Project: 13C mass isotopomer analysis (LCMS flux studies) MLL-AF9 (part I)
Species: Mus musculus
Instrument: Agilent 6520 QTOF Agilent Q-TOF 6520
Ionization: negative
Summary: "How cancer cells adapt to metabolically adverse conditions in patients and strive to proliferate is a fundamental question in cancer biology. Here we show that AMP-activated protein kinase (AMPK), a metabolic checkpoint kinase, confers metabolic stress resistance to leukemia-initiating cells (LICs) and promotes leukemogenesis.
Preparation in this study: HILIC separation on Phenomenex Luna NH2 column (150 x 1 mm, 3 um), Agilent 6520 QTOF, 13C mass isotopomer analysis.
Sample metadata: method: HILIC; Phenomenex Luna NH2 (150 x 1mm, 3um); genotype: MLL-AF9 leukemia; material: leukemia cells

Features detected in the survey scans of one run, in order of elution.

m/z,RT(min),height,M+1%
198.953,21.88,2.3e3,-
635.248,21.89,1.5e3,-
288.909,21.91,2.6e3,-
307.078,21.91,1.4e3,-
255.231,21.93,2.4e3,-
315.903,21.98,1.2e3,-
310.901,21.99,1.4e3,-
487.284,22.09,1.5e3,-
217.000,22.13,1.2e3,-
278.929,22.19,1.3e3,-
503.279,22.29,1.4e3,-
209.932,22.31,1.2e3,-
329.921,22.34,3.5e3,-
484.879,22.34,1.3e3,-
283.263,22.38,1.9e3,-
156.944,22.41,2.6e3,-
246.890,22.44,1.2e3,-
173.078,22.46,1.2e3,-
288.909,22.48,2.6e3,-
249.034,22.48,1.3e3,-
382.902,22.66,1.3e3,-
141.016,22.69,1.7e3,-
379.908,22.73,2.6e3,-
249.036,22.73,1.3e3,-
338.895,22.76,3.1e3,24
381.905,22.81,1.6e3,-
143.107,22.81,1.4e3,-
333.915,22.83,1.3e3,-
544.845,22.83,1.3e3,-
981.019,22.88,3.8e3,-
315.905,22.89,1.6e3,-
134.894,22.89,1.2e3,-
288.912,22.91,2.3e3,-
362.894,22.93,1.6e3,-
442.869,23.01,1.7e3,-
439.874,23.11,3.0e3,-
318.887,23.14,2.9e3,-
434.891,23.16,2.0e3,-
635.247,23.18,1.4e3,-
380.905,23.23,5.4e3,-
316.900,23.28,1.3e3,-
484.878,23.33,1.4e3,-
209.934,23.36,1.4e3,-
249.034,23.36,1.3e3,-
332.915,23.39,6.3e3,-
313.908,23.39,4.2e3,-
214.913,23.48,3.8e3,-
274.880,23.48,1.8e3,-
503.274,23.48,1.3e3,-
307.081,23.48,1.2e3,-
194.907,23.49,1.4e3,-
338.895,23.51,3.5e3,-
198.953,23.53,2.8e3,-
247.042,23.59,2.1e3,-
311.910,23.63,4.6e3,-
395.866,23.68,1.3e3,-
484.879,23.76,1.2e3,-
261.918,23.78,1.7e3,28
278.929,23.81,1.2e3,-
382.902,23.83,1.3e3,-
219.844,23.84,1.4e3,-
274.880,23.89,2.2e3,-
333.915,23.89,1.2e3,-
249.036,23.98,1.2e3,-
275.934,24.01,2.1e3,-
233.924,24.03,4.6e3,-
195.810,24.06,1.3e3,-
196.903,24.09,3.0e3,-
331.918,24.11,3.9e3,-
310.901,24.13,1.9e3,-
315.904,24.13,1.6e3,-
209.933,24.16,1.2e3,-
115.076,24.19,1.5e3,-
275.931,24.23,1.7e3,-
397.864,24.24,1.5e3,-
398.861,24.26,1.2e3,-
618.236,24.33,1.2e3,-
263.005,24.34,2.4e3,-
335.901,24.36,4.5e3,-
381.906,24.53,1.2e3,-
315.904,24.58,1.3e3,-
119.032,24.59,2.3e3,-
277.931,24.63,1.9e3,-
337.897,24.66,4.3e3,-
805.985,24.76,5.3e3,19
119.035,24.76,3.1e3,-
705.989,24.76,1.5e3,-
141.016,24.76,1.4e3,-
278.928,24.78,1.3e3,-
293.890,24.79,1.2e3,-
162.838,24.81,1.8e3,-
247.039,24.86,2.0e3,25
198.954,24.96,2.6e3,-
518.848,24.96,1.8e3,-
219.845,24.98,1.4e3,-
315.905,24.99,1.6e3,-
381.905,24.99,1.4e3,-
500.837,25.04,1.2e3,-
274.882,25.08,1.7e3,-
805.985,25.19,5.1e3,10
257.818,25.23,1.2e3,-
396.864,25.34,4.0e3,-
138.934,25.41,1.3e3,-
364.888,25.41,1.2e3,-
618.233,25.46,1.7e3,-
397.866,25.58,1.4e3,-
248.973,25.59,2.0e3,-
209.933,25.63,1.3e3,-
263.005,25.68,3.2e3,-
275.934,25.78,1.8e3,-
288.910,25.81,2.6e3,-
395.866,25.83,1.2e3,-
636.241,25.89,1.3e3,-
278.930,25.93,1.3e3,-
255.230,25.98,1.9e3,-
318.887,26.06,2.2e3,-
381.906,26.09,1.3e3,-
221.842,26.14,1.2e3,-
398.862,26.21,1.2e3,-
137.936,26.23,1.7e3,-
176.045,26.23,1.2e3,-
274.880,26.26,2.2e3,26
234.922,26.28,4.6e3,16
249.037,26.29,1.2e3,-
293.890,26.31,1.7e3,-
162.838,26.33,2.0e3,-
310.901,26.34,2.8e3,-
664.317,26.36,4.8e3,45
156.945,26.36,3.7e3,-
634.254,26.36,2.2e3,-
437.109,26.38,1.3e3,-
155.946,26.39,4.9e3,-
543.277,26.39,1.3e3,-
257.818,26.41,1.6e3,-
219.844,26.43,2.0e3,-
255.821,26.43,1.7e3,-
294.888,26.43,1.4e3,-
138.934,26.43,1.3e3,-
221.841,26.44,1.3e3,-
650.300,26.46,1.3e3,-
308.185,26.46,1.2e3,-
707.354,26.48,3.1e3,-
703.334,26.48,2.0e3,46
693.337,26.48,1.8e3,-
721.341,26.48,1.5e3,65
649.329,26.48,1.3e3,-
651.332,26.48,1.2e3,-
268.154,26.49,3.5e3,-
680.316,26.49,2.4e3,-
705.346,26.49,2.1e3,-
723.353,26.49,1.9e3,53
527.277,26.49,1.8e3,-
517.263,26.49,1.5e3,-
635.338,26.49,1.4e3,-
621.296,26.49,1.4e3,-
529.285,26.51,2.5e3,-
738.348,26.51,1.9e3,-
737.349,26.51,1.8e3,-
662.317,26.51,1.8e3,-
708.346,26.51,1.6e3,-
634.264,26.53,1.8e3,-
855.427,26.53,1.5e3,-
683.335,26.53,1.4e3,-
874.395,26.53,1.3e3,-
736.359,26.53,1.2e3,-
701.349,26.53,1.2e3,-
691.346,26.54,2.3e3,-
681.338,26.54,1.8e3,-
840.394,26.54,1.6e3,-
329.231,26.54,1.6e3,-
710.340,26.54,1.3e3,-
550.125,26.54,1.3e3,-
706.342,26.54,1.2e3,-
451.302,26.56,2.2e3,-
479.293,26.56,1.7e3,-
679.341,26.56,1.4e3,-
474.231,26.56,1.3e3,-
741.357,26.56,1.3e3,-
685.335,26.56,1.3e3,-
770.360,26.56,1.2e3,-
293.174,26.58,6.2e3,20
709.348,26.58,1.9e3,-
460.227,26.58,1.5e3,-
437.288,26.58,1.5e3,-
531.278,26.58,1.4e3,-
446.227,26.58,1.3e3,-
648.301,26.58,1.2e3,-
838.418,26.58,1.2e3,-
781.389,26.58,1.2e3,-
696.326,26.58,1.2e3,-
620.299,26.58,1.2e3,-
689.349,26.59,2.8e3,51
711.340,26.59,1.9e3,-
171.137,26.59,1.9e3,-
309.170,26.59,1.8e3,-
465.285,26.59,1.6e3,-
713.341,26.59,1.5e3,-
769.368,26.59,1.4e3,-
767.368,26.59,1.3e3,-
329.152,26.59,1.3e3,-
